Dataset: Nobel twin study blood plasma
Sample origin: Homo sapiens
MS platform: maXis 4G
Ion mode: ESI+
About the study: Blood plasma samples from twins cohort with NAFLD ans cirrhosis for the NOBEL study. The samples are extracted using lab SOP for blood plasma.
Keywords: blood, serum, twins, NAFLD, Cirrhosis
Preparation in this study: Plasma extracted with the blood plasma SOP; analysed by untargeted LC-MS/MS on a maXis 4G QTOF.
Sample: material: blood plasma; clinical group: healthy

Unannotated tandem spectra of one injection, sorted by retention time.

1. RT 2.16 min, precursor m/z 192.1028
| ProductMz | relative abundance |
| --- | --- |
| 78.9975 | 434 |
| 126.9704 | 506 |
| 134.9708 | 579 |
| 145.1015 | 434 |
| 146.0622 | 1900 |
| 150.0167 | 1053 |
| 173.1387 | 392 |
| 174.1000 | 568 |
| 180.9844 | 434 |
| 192.1044 | 9999 |

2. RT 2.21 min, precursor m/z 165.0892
| ProductMz | relative abundance |
| --- | --- |
| 84.9601 | 2888 |
| 119.0858 | 1162 |
| 122.0199 | 1162 |
| 125.0741 | 1549 |
| 142.9830 | 1725 |
| 143.9959 | 1478 |
| 146.9492 | 1725 |
| 149.0202 | 1338 |
| 162.0070 | 1197 |
| 165.0911 | 9999 |

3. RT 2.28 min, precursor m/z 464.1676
| ProductMz | relative abundance |
| --- | --- |
| 146.0589 | 1286 |
| 160.9979 | 1286 |
| 201.0370 | 862 |
| 214.0653 | 9999 |
| 215.0664 | 1382 |
| 216.0625 | 3767 |
| 288.1345 | 1098 |
| 390.0898 | 2751 |
| 446.1656 | 1063 |
| 464.1693 | 5795 |

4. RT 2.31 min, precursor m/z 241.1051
| ProductMz | relative abundance |
| --- | --- |
| 116.9693 | 619 |
| 120.9556 | 516 |
| 141.0948 | 693 |
| 141.9588 | 1445 |
| 156.9723 | 531 |
| 167.0816 | 723 |
| 176.9821 | 1047 |
| 179.0176 | 590 |
| 201.0098 | 531 |
| 241.1040 | 9999 |

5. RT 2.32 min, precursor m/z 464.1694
| ProductMz | relative abundance |
| --- | --- |
| 115.0502 | 1306 |
| 119.0521 | 1145 |
| 136.0773 | 2218 |
| 145.0615 | 1628 |
| 185.1184 | 1020 |
| 214.0641 | 9999 |
| 215.0664 | 1503 |
| 216.0644 | 1736 |
| 288.1306 | 966 |
| 464.1730 | 4668 |

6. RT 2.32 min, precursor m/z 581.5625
| ProductMz | relative abundance |
| --- | --- |
| 123.0443 | 4545 |
| 129.1037 | 5971 |
| 136.0759 | 9999 |
| 165.0581 | 3603 |
| 182.0805 | 8407 |
| 239.1077 | 9252 |
| 418.9866 | 3571 |
| 525.9565 | 3603 |
| 558.3083 | 5517 |
| 558.6429 | 3767 |

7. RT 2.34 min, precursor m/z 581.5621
| ProductMz | relative abundance |
| --- | --- |
| 129.1010 | 2876 |
| 136.0754 | 9999 |
| 165.0559 | 4917 |
| 182.0839 | 7851 |
| 210.0892 | 2624 |
| 239.0988 | 3325 |
| 259.1138 | 3073 |
| 406.1615 | 5336 |
| 525.9611 | 4414 |
| 558.6459 | 3994 |

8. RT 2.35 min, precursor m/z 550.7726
| ProductMz | relative abundance |
| --- | --- |
| 110.0652 | 2115 |
| 115.9601 | 5912 |
| 120.0814 | 3606 |
| 123.0420 | 2500 |
| 156.0800 | 2837 |
| 267.0112 | 2307 |
| 338.9200 | 2259 |
| 432.9207 | 2163 |
| 526.9888 | 9999 |
| 543.0106 | 2163 |

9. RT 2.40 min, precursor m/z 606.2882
| ProductMz | relative abundance |
| --- | --- |
| 110.0707 | 3191 |
| 136.0811 | 2333 |
| 166.0861 | 2142 |
| 324.1357 | 1999 |
| 369.1840 | 2190 |
| 378.9630 | 1999 |
| 385.0705 | 2524 |
| 562.2897 | 3713 |
| 604.3271 | 2619 |
| 606.2957 | 9999 |

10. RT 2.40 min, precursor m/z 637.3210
| ProductMz | relative abundance |
| --- | --- |
| 115.0868 | 1529 |
| 136.0759 | 2646 |
| 197.0438 | 1911 |
| 204.0854 | 4294 |
| 256.0856 | 1647 |
| 274.0925 | 9999 |
| 292.1021 | 1824 |
| 351.0887 | 1471 |
| 481.2736 | 1705 |
| 630.6849 | 2912 |

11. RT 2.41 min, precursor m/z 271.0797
| ProductMz | relative abundance |
| --- | --- |
| 97.0646 | 1278 |
| 135.1195 | 1130 |
| 137.0941 | 1179 |
| 176.9860 | 983 |
| 197.0825 | 1548 |
| 226.0749 | 1007 |
| 249.9637 | 958 |
| 253.0632 | 1204 |
| 260.9701 | 1032 |
| 271.0803 | 9999 |

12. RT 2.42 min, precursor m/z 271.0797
| ProductMz | relative abundance |
| --- | --- |
| 125.0597 | 728 |
| 132.0805 | 613 |
| 147.0873 | 920 |
| 147.1183 | 651 |
| 201.1210 | 613 |
| 208.0346 | 766 |
| 210.9789 | 632 |
| 225.0417 | 690 |
| 225.0758 | 862 |
| 271.0804 | 9999 |

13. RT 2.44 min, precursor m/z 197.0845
| ProductMz | relative abundance |
| --- | --- |
| 109.0645 | 1371 |
| 115.9631 | 3545 |
| 118.0627 | 1104 |
| 136.0753 | 3077 |
| 145.0898 | 1170 |
| 152.0321 | 1170 |
| 154.0418 | 4681 |
| 155.8992 | 1471 |
| 176.1044 | 1605 |
| 197.0864 | 9999 |

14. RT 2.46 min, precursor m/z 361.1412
| ProductMz | relative abundance |
| --- | --- |
| 233.0316 | 1709 |
| 255.1094 | 2363 |
| 273.1287 | 7817 |
| 287.0753 | 1600 |
| 287.1472 | 1817 |
| 299.3023 | 1817 |
| 333.1448 | 2800 |
| 343.1334 | 2654 |
| 359.1644 | 1817 |
| 361.1420 | 9999 |

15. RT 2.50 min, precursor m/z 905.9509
| ProductMz | relative abundance |
| --- | --- |
| 138.0540 | 2693 |
| 167.1190 | 2549 |
| 204.0460 | 2307 |
| 204.0840 | 3076 |
| 239.0983 | 2644 |
| 292.1037 | 3174 |
| 325.1450 | 2739 |
| 453.2141 | 2500 |
| 617.8613 | 2356 |
| 905.9438 | 9999 |

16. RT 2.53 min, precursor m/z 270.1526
| ProductMz | relative abundance |
| --- | --- |
| 148.0738 | 379 |
| 149.0854 | 1088 |
| 151.0613 | 372 |
| 179.0522 | 393 |
| 181.0618 | 519 |
| 196.0798 | 9999 |
| 197.0819 | 1263 |
| 214.0885 | 386 |
| 252.1471 | 772 |
| 270.1535 | 3762 |

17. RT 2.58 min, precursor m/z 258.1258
| ProductMz | relative abundance |
| --- | --- |
| 132.0807 | 1180 |
| 167.0488 | 1202 |
| 168.0580 | 9999 |
| 169.0490 | 1380 |
| 170.0594 | 3630 |
| 184.0547 | 3296 |
| 238.0952 | 1047 |
| 239.1023 | 1871 |
| 242.1048 | 1402 |
| 258.1288 | 9867 |

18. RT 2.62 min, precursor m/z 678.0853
| ProductMz | relative abundance |
| --- | --- |
| 126.0535 | 3117 |
| 136.0762 | 4960 |
| 168.0710 | 2026 |
| 184.0651 | 1559 |
| 197.0506 | 1688 |
| 274.0939 | 9999 |
| 275.0923 | 2649 |
| 292.1053 | 3947 |
| 299.1426 | 2077 |
| 300.1440 | 1662 |

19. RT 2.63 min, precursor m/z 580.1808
| ProductMz | relative abundance |
| --- | --- |
| 165.0672 | 1105 |
| 180.0413 | 5180 |
| 180.0787 | 998 |
| 208.0734 | 8510 |
| 209.0779 | 1236 |
| 237.1146 | 810 |
| 404.1481 | 9999 |
| 405.1530 | 2734 |
| 406.1442 | 4689 |
| 580.1843 | 7514 |

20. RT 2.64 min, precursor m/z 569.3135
| ProductMz | relative abundance |
| --- | --- |
| 173.1233 | 1795 |
| 192.9107 | 826 |
| 201.1249 | 843 |
| 321.9205 | 1328 |
| 332.2097 | 843 |
| 347.1938 | 1454 |
| 445.2401 | 843 |
| 526.3014 | 843 |
| 545.8271 | 843 |
| 569.3143 | 9999 |

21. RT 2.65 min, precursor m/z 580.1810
| ProductMz | relative abundance |
| --- | --- |
| 136.0779 | 752 |
| 165.0655 | 1466 |
| 180.0403 | 2529 |
| 180.0802 | 934 |
| 208.0723 | 9999 |
| 404.1469 | 7885 |
| 405.1239 | 843 |
| 405.1541 | 1777 |
| 406.1487 | 3449 |
| 580.1831 | 7187 |

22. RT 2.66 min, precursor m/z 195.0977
| ProductMz | relative abundance |
| --- | --- |
| 79.0538 | 4930 |
| 109.9368 | 5798 |
| 125.0025 | 6377 |
| 138.9936 | 4930 |
| 141.1299 | 4783 |
| 153.0521 | 5509 |
| 167.0920 | 5798 |
| 178.1230 | 6234 |
| 179.1107 | 9999 |
| 192.0168 | 5073 |

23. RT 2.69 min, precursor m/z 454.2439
| ProductMz | relative abundance |
| --- | --- |
| 121.0649 | 9999 |
| 122.0699 | 654 |
| 147.0812 | 598 |
| 233.1559 | 1556 |
| 260.2036 | 976 |
| 262.1405 | 562 |
| 278.2106 | 718 |
| 333.1685 | 470 |
| 410.0284 | 552 |
| 454.2434 | 8324 |

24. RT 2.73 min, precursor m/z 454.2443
| ProductMz | relative abundance |
| --- | --- |
| 121.0643 | 9999 |
| 123.0803 | 1952 |
| 267.1209 | 1832 |
| 408.9681 | 2071 |
| 412.0614 | 1992 |
| 416.1979 | 1872 |
| 418.9943 | 1952 |
| 452.2221 | 3984 |
| 452.6786 | 2151 |
| 454.2417 | 5815 |

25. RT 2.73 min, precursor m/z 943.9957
| ProductMz | relative abundance |
| --- | --- |
| 169.0995 | 815 |
| 239.0873 | 721 |
| 289.1317 | 674 |
| 340.1313 | 752 |
| 401.4443 | 893 |
| 624.5981 | 784 |
| 749.0294 | 799 |
| 828.9343 | 893 |
| 885.8682 | 831 |
| 943.9920 | 9999 |

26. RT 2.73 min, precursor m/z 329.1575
| ProductMz | relative abundance |
| --- | --- |
| 121.0259 | 958 |
| 137.0549 | 1327 |
| 153.0227 | 934 |
| 160.0688 | 1130 |
| 160.9536 | 934 |
| 183.0651 | 1548 |
| 203.1084 | 1130 |
| 237.0129 | 884 |
| 312.1250 | 1376 |
| 329.1577 | 9999 |

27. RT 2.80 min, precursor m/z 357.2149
| ProductMz | relative abundance |
| --- | --- |
| 122.1032 | 672 |
| 123.1167 | 1904 |
| 143.0942 | 2170 |
| 159.0619 | 1638 |
| 202.1100 | 714 |
| 216.0974 | 672 |
| 216.1236 | 4118 |
| 243.1050 | 616 |
| 250.1562 | 5659 |
| 357.2158 | 9999 |

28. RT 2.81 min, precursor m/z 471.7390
| ProductMz | relative abundance |
| --- | --- |
| 86.0965 | 9999 |
| 110.0715 | 781 |
| 132.1006 | 4804 |
| 169.0770 | 1003 |
| 201.1217 | 720 |
| 245.1866 | 1296 |
| 279.1366 | 746 |
| 324.1437 | 2042 |
| 397.1819 | 1980 |
| 397.6922 | 870 |

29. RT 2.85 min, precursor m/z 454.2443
| ProductMz | relative abundance |
| --- | --- |
| 121.0651 | 7236 |
| 122.0684 | 392 |
| 135.0816 | 401 |
| 222.0985 | 619 |
| 233.1551 | 1120 |
| 260.2025 | 576 |
| 278.2127 | 674 |
| 454.2449 | 9999 |

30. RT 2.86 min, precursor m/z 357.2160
| ProductMz | relative abundance |
| --- | --- |
| 123.1162 | 1511 |
| 143.0913 | 1318 |
| 181.0907 | 1286 |
| 199.1394 | 1511 |
| 216.1296 | 2154 |
| 250.1549 | 9999 |
| 250.2239 | 1704 |
| 285.9734 | 1479 |
| 307.1809 | 1543 |
| 357.2121 | 5659 |

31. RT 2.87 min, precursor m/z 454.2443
| ProductMz | relative abundance |
| --- | --- |
| 121.0652 | 8774 |
| 122.0692 | 463 |
| 135.0804 | 565 |
| 147.0816 | 310 |
| 222.0973 | 669 |
| 233.1549 | 770 |
| 260.2010 | 333 |
| 278.2149 | 319 |
| 454.2455 | 9999 |

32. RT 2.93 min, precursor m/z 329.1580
| ProductMz | relative abundance |
| --- | --- |
| 115.0715 | 1461 |
| 139.0071 | 1461 |
| 143.0950 | 1686 |
| 195.1432 | 1722 |
| 211.0317 | 1573 |
| 216.1277 | 1798 |
| 231.0024 | 1461 |
| 255.1271 | 2135 |
| 284.0584 | 1498 |
| 329.1614 | 9999 |

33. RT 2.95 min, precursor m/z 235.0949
| ProductMz | relative abundance |
| --- | --- |
| 125.0335 | 2959 |
| 134.0985 | 4480 |
| 145.0917 | 5039 |
| 151.0646 | 3520 |
| 158.0979 | 4719 |
| 159.0206 | 3278 |
| 183.0331 | 3359 |
| 192.0870 | 4480 |
| 192.9866 | 3601 |
| 235.0912 | 9999 |

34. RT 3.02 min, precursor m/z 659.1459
| ProductMz | relative abundance |
| --- | --- |
| 84.0440 | 2605 |
| 101.0721 | 1744 |
| 129.0969 | 1442 |
| 167.0820 | 1860 |
| 168.1011 | 1442 |
| 197.1283 | 2372 |
| 215.1426 | 2093 |
| 228.1439 | 1465 |
| 267.1206 | 1581 |
| 659.1380 | 9999 |

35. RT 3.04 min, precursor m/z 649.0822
| ProductMz | relative abundance |
| --- | --- |
| 152.0258 | 5605 |
| 169.0071 | 9413 |
| 198.0286 | 6298 |
| 402.0956 | 8827 |
| 403.1008 | 4357 |
| 597.0903 | 3442 |
| 599.1120 | 5312 |
| 600.1193 | 5385 |
| 647.0836 | 9999 |
| 649.0878 | 4687 |

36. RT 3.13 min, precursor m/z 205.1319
| ProductMz | relative abundance |
| --- | --- |
| 99.0455 | 412 |
| 117.0570 | 432 |
| 125.9896 | 432 |
| 164.9852 | 597 |
| 171.9960 | 381 |
| 176.9920 | 412 |
| 178.1210 | 2409 |
| 181.9465 | 391 |
| 196.1301 | 1050 |
| 205.1337 | 9999 |

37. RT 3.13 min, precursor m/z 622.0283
| ProductMz | relative abundance |
| --- | --- |
| 214.9956 | 590 |
| 250.9170 | 383 |
| 269.9354 | 523 |
| 289.9407 | 572 |
| 329.9560 | 468 |
| 349.9655 | 687 |
| 351.9548 | 456 |
| 539.9998 | 1277 |
| 620.2930 | 468 |
| 622.0311 | 9999 |

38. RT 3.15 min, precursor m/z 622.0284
| ProductMz | relative abundance |
| --- | --- |
| 212.9139 | 585 |
| 247.9319 | 476 |
| 269.9402 | 980 |
| 289.9394 | 338 |
| 413.9753 | 373 |
| 415.9517 | 637 |
| 475.9964 | 344 |
| 477.9961 | 390 |
| 540.0103 | 1537 |
| 622.0314 | 9999 |

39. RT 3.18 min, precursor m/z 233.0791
| ProductMz | relative abundance |
| --- | --- |
| 111.9659 | 1037 |
| 131.0027 | 839 |
| 157.0913 | 1383 |
| 162.9983 | 938 |
| 168.9924 | 1260 |
| 188.1073 | 1383 |
| 190.9673 | 839 |
| 192.0992 | 765 |
| 202.1163 | 1160 |
| 233.0766 | 9999 |

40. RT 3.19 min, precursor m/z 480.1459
| ProductMz | relative abundance |
| --- | --- |
| 150.0222 | 1546 |
| 187.1543 | 1691 |
| 214.0452 | 7050 |
| 215.0489 | 3452 |
| 216.0472 | 8271 |
| 304.2602 | 1691 |
| 353.1997 | 1870 |
| 380.1577 | 1870 |
| 445.1690 | 1583 |
| 480.1447 | 9999 |

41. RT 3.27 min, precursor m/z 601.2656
| ProductMz | relative abundance |
| --- | --- |
| 227.1181 | 2700 |
| 241.0939 | 1778 |
| 255.1142 | 9999 |
| 256.1177 | 2802 |
| 285.1227 | 4948 |
| 299.1367 | 2583 |
| 301.1193 | 5522 |
| 301.1543 | 2450 |
| 302.1254 | 1426 |
| 601.2629 | 6459 |

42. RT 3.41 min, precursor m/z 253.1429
| ProductMz | relative abundance |
| --- | --- |
| 115.0766 | 1108 |
| 120.9577 | 983 |
| 137.0617 | 9999 |
| 147.0819 | 1008 |
| 152.9498 | 1033 |
| 166.0094 | 1083 |
| 172.9897 | 1033 |
| 188.9383 | 1108 |
| 193.0849 | 1864 |
| 235.1338 | 2167 |

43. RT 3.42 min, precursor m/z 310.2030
| ProductMz | relative abundance |
| --- | --- |
| 85.0306 | 6635 |
| 105.0671 | 1337 |
| 141.0705 | 1039 |
| 154.0513 | 1238 |
| 230.1370 | 1387 |
| 235.0571 | 1064 |
| 244.0860 | 1015 |
| 245.0883 | 1015 |
| 251.1175 | 1262 |
| 310.2061 | 9999 |

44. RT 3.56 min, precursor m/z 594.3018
| ProductMz | relative abundance |
| --- | --- |
| 169.1010 | 1307 |
| 231.0996 | 9999 |
| 232.0906 | 2074 |
| 309.7408 | 1278 |
| 367.2367 | 2585 |
| 368.2390 | 1221 |
| 537.5103 | 1477 |
| 563.2735 | 2812 |
| 578.3450 | 1250 |
| 592.6082 | 1704 |

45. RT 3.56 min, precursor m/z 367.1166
| ProductMz | relative abundance |
| --- | --- |
| 177.0118 | 1390 |
| 184.0712 | 1492 |
| 276.9699 | 2440 |
| 287.1118 | 1390 |
| 305.1181 | 7934 |
| 306.1129 | 1661 |
| 307.0698 | 1492 |
| 337.2039 | 1356 |
| 349.1107 | 9999 |
| 355.1460 | 1457 |

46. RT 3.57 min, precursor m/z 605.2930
| ProductMz | relative abundance |
| --- | --- |
| 104.1095 | 3332 |
| 125.0009 | 2876 |
| 137.9200 | 2374 |
| 184.0757 | 9999 |
| 201.1215 | 2282 |
| 231.0945 | 2739 |
| 237.1193 | 2237 |
| 487.0607 | 2192 |
| 500.2778 | 2282 |
| 554.2916 | 3925 |

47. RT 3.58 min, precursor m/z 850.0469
| ProductMz | relative abundance |
| --- | --- |
| 263.1241 | 876 |
| 495.1891 | 909 |
| 541.1558 | 925 |
| 560.3926 | 844 |
| 641.1771 | 925 |
| 675.9799 | 779 |
| 807.9998 | 9999 |
| 809.0416 | 1299 |
| 814.1567 | 844 |
| 850.0460 | 1655 |

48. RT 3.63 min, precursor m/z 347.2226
| ProductMz | relative abundance |
| --- | --- |
| 79.0531 | 1229 |
| 149.0969 | 1968 |
| 191.1059 | 1885 |
| 255.1111 | 1421 |
| 257.0714 | 1229 |
| 301.1216 | 3662 |
| 311.1841 | 1639 |
| 329.2147 | 3195 |
| 335.1551 | 1339 |
| 347.2256 | 9999 |

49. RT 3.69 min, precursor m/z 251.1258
| ProductMz | relative abundance |
| --- | --- |
| 95.0826 | 876 |
| 117.0016 | 733 |
| 123.0804 | 774 |
| 193.0566 | 876 |
| 205.1206 | 774 |
| 211.0665 | 1018 |
| 213.0580 | 917 |
| 229.0458 | 1080 |
| 229.0781 | 733 |
| 251.1278 | 9999 |

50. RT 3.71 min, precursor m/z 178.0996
| ProductMz | relative abundance |
| --- | --- |
| 105.0694 | 1163 |
| 113.9648 | 1462 |
| 126.0958 | 1063 |
| 131.0013 | 1295 |
| 142.1229 | 1395 |
| 148.0515 | 1561 |
| 157.0250 | 1827 |
| 162.0698 | 1262 |
| 167.0298 | 1096 |
| 178.1009 | 9999 |

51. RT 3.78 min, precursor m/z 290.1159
| ProductMz | relative abundance |
| --- | --- |
| 115.0512 | 908 |
| 214.0457 | 9999 |
| 215.0485 | 1676 |
| 216.0436 | 5761 |
| 217.0448 | 869 |
| 232.0571 | 1334 |
| 234.0533 | 1140 |
| 288.1206 | 3081 |
| 288.2200 | 1001 |
| 290.1179 | 1940 |

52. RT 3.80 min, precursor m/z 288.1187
| ProductMz | relative abundance |
| --- | --- |
| 132.9720 | 684 |
| 150.0300 | 897 |
| 159.0452 | 851 |
| 162.0479 | 745 |
| 181.9954 | 638 |
| 214.0453 | 9999 |
| 215.0464 | 881 |
| 216.0461 | 2522 |
| 234.0821 | 608 |
| 288.1168 | 3266 |

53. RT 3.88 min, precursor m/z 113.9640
| ProductMz | relative abundance |
| --- | --- |
| 83.0598 | 1328 |
| 97.0614 | 480 |
| 108.9645 | 1070 |
| 113.9644 | 9999 |

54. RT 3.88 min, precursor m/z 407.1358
| ProductMz | relative abundance |
| --- | --- |
| 195.0717 | 2012 |
| 221.1102 | 2544 |
| 230.0372 | 2012 |
| 258.0322 | 3403 |
| 286.0273 | 5327 |
| 287.0323 | 1745 |
| 288.0177 | 2190 |
| 297.1571 | 1864 |
| 318.0548 | 4614 |
| 407.1338 | 9999 |

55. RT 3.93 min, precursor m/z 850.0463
| ProductMz | relative abundance |
| --- | --- |
| 232.9212 | 1147 |
| 245.1358 | 1025 |
| 412.9302 | 881 |
| 515.9886 | 1086 |
| 655.9732 | 963 |
| 675.9856 | 1066 |
| 808.0009 | 9999 |
| 809.0017 | 2397 |
| 810.0306 | 1066 |
| 850.0417 | 922 |

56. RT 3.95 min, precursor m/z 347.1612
| ProductMz | relative abundance |
| --- | --- |
| 138.0533 | 3466 |
| 161.0719 | 2400 |
| 161.1338 | 2489 |
| 174.0937 | 3733 |
| 191.0807 | 5419 |
| 215.1171 | 3066 |
| 216.1010 | 4133 |
| 231.1140 | 2710 |
| 329.1437 | 4355 |
| 347.1580 | 9999 |

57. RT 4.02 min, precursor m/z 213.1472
| ProductMz | relative abundance |
| --- | --- |
| 84.9592 | 637 |
| 88.9902 | 757 |
| 113.0583 | 591 |
| 121.0659 | 500 |
| 125.9877 | 818 |
| 143.9941 | 606 |
| 171.0171 | 530 |
| 186.9859 | 666 |
| 195.1325 | 576 |
| 213.1474 | 9999 |

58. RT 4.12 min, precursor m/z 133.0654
| ProductMz | relative abundance |
| --- | --- |
| 81.0735 | 1389 |
| 86.0964 | 681 |
| 88.0262 | 954 |
| 90.9777 | 763 |
| 92.9507 | 926 |
| 105.0661 | 1226 |
| 113.9656 | 926 |
| 122.0192 | 627 |
| 133.0647 | 9999 |

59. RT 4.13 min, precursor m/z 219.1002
| ProductMz | relative abundance |
| --- | --- |
| 93.0289 | 1041 |
| 113.0617 | 799 |
| 132.0864 | 678 |
| 133.0325 | 920 |
| 160.9677 | 871 |
| 168.9770 | 654 |
| 169.1244 | 799 |
| 177.0844 | 1041 |
| 185.1177 | 774 |
| 219.0983 | 9999 |

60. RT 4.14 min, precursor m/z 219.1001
| ProductMz | relative abundance |
| --- | --- |
| 91.0555 | 705 |
| 108.0412 | 705 |
| 109.1028 | 1676 |
| 124.9907 | 829 |
| 148.1302 | 688 |
| 149.0110 | 688 |
| 178.1002 | 829 |
| 186.1402 | 882 |
| 189.1234 | 1041 |
| 219.1006 | 9999 |
